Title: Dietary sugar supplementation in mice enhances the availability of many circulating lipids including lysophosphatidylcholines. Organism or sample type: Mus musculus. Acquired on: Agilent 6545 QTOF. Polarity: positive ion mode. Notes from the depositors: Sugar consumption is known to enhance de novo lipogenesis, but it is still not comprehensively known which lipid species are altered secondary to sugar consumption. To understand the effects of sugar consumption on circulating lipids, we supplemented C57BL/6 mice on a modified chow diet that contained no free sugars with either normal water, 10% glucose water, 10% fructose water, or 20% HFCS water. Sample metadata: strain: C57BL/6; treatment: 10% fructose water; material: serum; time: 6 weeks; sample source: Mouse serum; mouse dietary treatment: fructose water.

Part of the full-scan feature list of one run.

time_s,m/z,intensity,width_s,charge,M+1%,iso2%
1171,603.5,3.7e2,5,-,-,-
1172,732.6,5.1e2,7,1,68,-
1172,766.6,3.5e2,2,-,-,-
1172,338.3,4.8e2,152,-,-,-
1173,283.3,8.0e2,5,-,-,-
1173,430.4,4.9e2,6,-,-,-
1173,177.0,3.4e2,3,-,-,-
1173,716.4,3.5e2,10,-,-,-
1174,830.6,2.9e2,5,-,-,-
1174,429.4,6.4e2,8,-,-,-
1175,445.4,1.6e3,6,1,37,-
1175,808.6,5.5e2,6,-,-,-
1175,744.6,3.9e2,7,-,-,-
1175,549.4,3.6e2,8,-,-,-
1175,805.6,7.8e2,6,1,41,-
1175,854.7,3.9e2,5,-,-,-
1176,826.6,8.5e2,6,1,48,-
1176,756.6,4.0e2,5,-,-,-
1177,680.5,2.5e2,3,-,-,-
1177,804.6,1.5e3,6,-,-,-
1178,642.5,2.4e2,2,-,-,-
1179,577.4,4.8e2,4,-,-,-
1179,484.4,4.0e2,31,-,-,-
1179,704.5,4.0e2,14,-,-,-
1179,936.6,3.6e2,9,-,-,-
1180,744.5,3.7e2,7,-,-,-
1182,470.4,3.4e2,7,-,-,-
1183,766.6,3.7e2,19,-,-,-
1183,849.6,3.6e2,3,-,-,-
1184,792.7,9.5e2,3,-,-,-
1184,648.6,3.6e2,5,-,-,-
1184,850.6,3.4e2,4,-,-,-
1184,591.5,9.3e2,5,1,49,-
1184,897.8,6.3e2,6,-,-,-
1184,917.6,3.1e2,4,-,-,-
1185,900.7,6.0e2,5,1,53,-
1185,848.6,1.0e3,6,1,64,-
1185,890.6,4.1e2,4,1,90,-
1185,716.4,3.3e2,5,-,-,-
1186,758.6,8.4e2,6,1,74,-
